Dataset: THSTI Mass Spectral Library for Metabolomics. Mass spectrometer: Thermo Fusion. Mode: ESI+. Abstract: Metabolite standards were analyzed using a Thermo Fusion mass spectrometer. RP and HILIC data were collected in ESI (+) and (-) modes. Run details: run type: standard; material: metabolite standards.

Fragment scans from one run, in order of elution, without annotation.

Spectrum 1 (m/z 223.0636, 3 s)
mass=99.1309 y=48
mass=108.1452 y=47
mass=141.1658 y=48
mass=163.1979 y=51
mass=169.9342 y=56
mass=196.8043 y=49
mass=209.0124 y=100

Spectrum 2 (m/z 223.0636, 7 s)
mass=53.4790 y=16
mass=58.7979 y=17
mass=62.1433 y=18
mass=62.9957 y=16
mass=63.0009 y=17
mass=68.8522 y=19
mass=74.3920 y=20
mass=94.4730 y=18
mass=100.5080 y=19
mass=154.6331 y=17
mass=160.7691 y=18
mass=173.5236 y=100
mass=188.0265 y=19

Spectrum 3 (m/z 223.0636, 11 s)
mass=62.0723 y=16
mass=83.1081 y=17
mass=89.9745 y=14
mass=153.0800 y=16
mass=155.0215 y=16
mass=185.0261 y=15
mass=194.0054 y=14
mass=209.0133 y=100

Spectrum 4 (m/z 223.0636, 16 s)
mass=50.0368 y=21
mass=65.9997 y=20
mass=67.9743 y=25
mass=128.0969 y=24
mass=198.9899 y=25
mass=209.0135 y=100

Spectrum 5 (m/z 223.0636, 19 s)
mass=59.0445 y=22
mass=71.3319 y=22
mass=78.8328 y=18
mass=80.5021 y=22
mass=86.3539 y=21
mass=89.7749 y=23
mass=103.4473 y=26
mass=129.5985 y=21
mass=135.9214 y=21
mass=162.7422 y=21
mass=173.5207 y=100

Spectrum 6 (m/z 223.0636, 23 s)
mass=138.8362 y=17
mass=162.0005 y=18
mass=184.1543 y=25
mass=209.0132 y=100

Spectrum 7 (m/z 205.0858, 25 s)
mass=84.0790 y=5
mass=84.0815 y=21
mass=85.0849 y=20
mass=112.1123 y=54
mass=113.1156 y=100
mass=117.0511 y=4
mass=130.1430 y=8
mass=145.9650 y=5
mass=149.8280 y=5
mass=176.0141 y=4
mass=201.8890 y=5

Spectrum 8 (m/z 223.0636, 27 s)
mass=74.1013 y=22
mass=76.9132 y=19
mass=91.0579 y=23
mass=208.2397 y=19
mass=209.0133 y=100

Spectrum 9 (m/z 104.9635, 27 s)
mass=56.0112 y=6
mass=86.9934 y=29
mass=90.9482 y=10
mass=91.0577 y=100
mass=95.0166 y=7
mass=95.0500 y=38
mass=97.8779 y=7
mass=103.0549 y=13

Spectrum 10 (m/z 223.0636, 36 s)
mass=55.8997 y=28
mass=127.0912 y=28
mass=206.7747 y=28
mass=209.0127 y=100

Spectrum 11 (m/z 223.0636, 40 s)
mass=51.1828 y=19
mass=78.9280 y=20
mass=80.4487 y=16
mass=90.4417 y=19
mass=104.3588 y=20
mass=108.2775 y=18
mass=128.5760 y=19
mass=173.5205 y=100
mass=206.5313 y=19

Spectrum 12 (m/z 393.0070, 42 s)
mass=61.0172 y=4
mass=110.0216 y=30
mass=120.9671 y=100
mass=207.9983 y=64

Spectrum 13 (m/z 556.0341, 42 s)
mass=51.9956 y=6
mass=54.9590 y=5
mass=71.8765 y=6
mass=88.0395 y=82
mass=134.8964 y=5
mass=142.9489 y=7
mass=186.0163 y=100
mass=209.9413 y=7
mass=444.1914 y=6

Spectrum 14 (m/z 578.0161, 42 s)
mass=101.9905 y=4
mass=110.0221 y=4
mass=120.9671 y=17
mass=137.8590 y=3
mass=207.9984 y=100
mass=313.2471 y=4

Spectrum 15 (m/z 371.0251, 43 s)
mass=88.0401 y=100
mass=91.0582 y=13
mass=186.0162 y=11
mass=285.0105 y=8

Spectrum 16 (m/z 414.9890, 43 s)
mass=54.0805 y=5
mass=88.0397 y=43
mass=124.9337 y=6
mass=124.9386 y=25
mass=132.0036 y=7
mass=142.9482 y=100
mass=159.8609 y=5
mass=206.1604 y=5
mass=218.2795 y=6
mass=228.2714 y=5
mass=229.9819 y=18
mass=296.0655 y=6
mass=352.0347 y=6

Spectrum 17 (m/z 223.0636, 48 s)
mass=66.0854 y=91
mass=91.0582 y=92
mass=168.0394 y=100
mass=188.1154 y=91

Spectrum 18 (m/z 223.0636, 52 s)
mass=53.9368 y=18
mass=91.0581 y=21
mass=203.9815 y=18
mass=209.0132 y=100

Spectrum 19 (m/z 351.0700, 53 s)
mass=97.0290 y=40
mass=110.0355 y=76
mass=117.8841 y=21
mass=124.8361 y=22
mass=128.0464 y=32
mass=132.9122 y=21
mass=139.0626 y=100
mass=144.0383 y=20
mass=151.0435 y=24
mass=233.1686 y=23
mass=266.8522 y=22

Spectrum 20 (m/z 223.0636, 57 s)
mass=56.8986 y=18
mass=64.0557 y=18
mass=73.8919 y=23
mass=209.0134 y=100

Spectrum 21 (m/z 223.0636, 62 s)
mass=50.9105 y=23
mass=164.0646 y=28
mass=168.1718 y=24
mass=209.0131 y=100

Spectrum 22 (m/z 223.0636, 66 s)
mass=51.9881 y=52
mass=56.9221 y=47
mass=77.9742 y=48
mass=83.1144 y=48
mass=147.0891 y=56
mass=164.0586 y=52
mass=209.0131 y=100

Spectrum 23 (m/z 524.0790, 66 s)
mass=97.0293 y=35
mass=110.0359 y=66
mass=127.0616 y=100
mass=128.0456 y=57
mass=144.8725 y=3
mass=206.0562 y=50
mass=224.0679 y=8
mass=292.2178 y=3
mass=304.1228 y=3
mass=340.0562 y=7
mass=460.9600 y=3
mass=496.1994 y=4

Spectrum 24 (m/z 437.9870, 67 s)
mass=90.9425 y=12
mass=156.8424 y=11
mass=229.9908 y=17
mass=248.0002 y=36
mass=266.0122 y=52
mass=277.9507 y=100
mass=278.9599 y=20
mass=294.0074 y=54

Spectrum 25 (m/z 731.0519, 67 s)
mass=90.0785 y=5
mass=93.0878 y=5
mass=110.0358 y=7
mass=272.8984 y=6
mass=274.9872 y=7
mass=277.0040 y=23
mass=278.9579 y=100
mass=294.0066 y=7
mass=295.0147 y=30
mass=307.0369 y=7
mass=374.9825 y=27
mass=376.2781 y=6
mass=392.9895 y=43
mass=411.0037 y=24

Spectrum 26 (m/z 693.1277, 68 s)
mass=94.9185 y=3
mass=97.0293 y=34
mass=110.0352 y=33
mass=127.0625 y=64
mass=128.0456 y=28
mass=143.0566 y=100
mass=206.0575 y=16
mass=302.9335 y=4
mass=373.6735 y=4
mass=374.2556 y=4
mass=497.3767 y=5
mass=567.6113 y=4

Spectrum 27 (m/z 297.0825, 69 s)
mass=104.1430 y=8
mass=126.0120 y=13
mass=133.9675 y=10
mass=226.8350 y=10
mass=260.2114 y=11
mass=267.0013 y=32
mass=283.0305 y=100

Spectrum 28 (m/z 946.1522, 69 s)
mass=97.0290 y=16
mass=110.0358 y=62
mass=127.0617 y=100
mass=128.0466 y=61
mass=153.8795 y=11
mass=206.0577 y=58
mass=208.0448 y=12
mass=273.9373 y=12
mass=339.0735 y=55
mass=340.0564 y=14
mass=518.6293 y=11
mass=618.6705 y=11
mass=673.7104 y=13
mass=691.9125 y=13

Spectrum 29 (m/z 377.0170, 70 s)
mass=50.0583 y=25
mass=127.0242 y=23
mass=146.0741 y=21
mass=172.9528 y=25
mass=222.0038 y=20
mass=262.9877 y=100
mass=318.1481 y=22

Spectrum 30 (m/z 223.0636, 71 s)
mass=69.0875 y=24
mass=122.9177 y=26
mass=209.0135 y=100
mass=216.1637 y=26
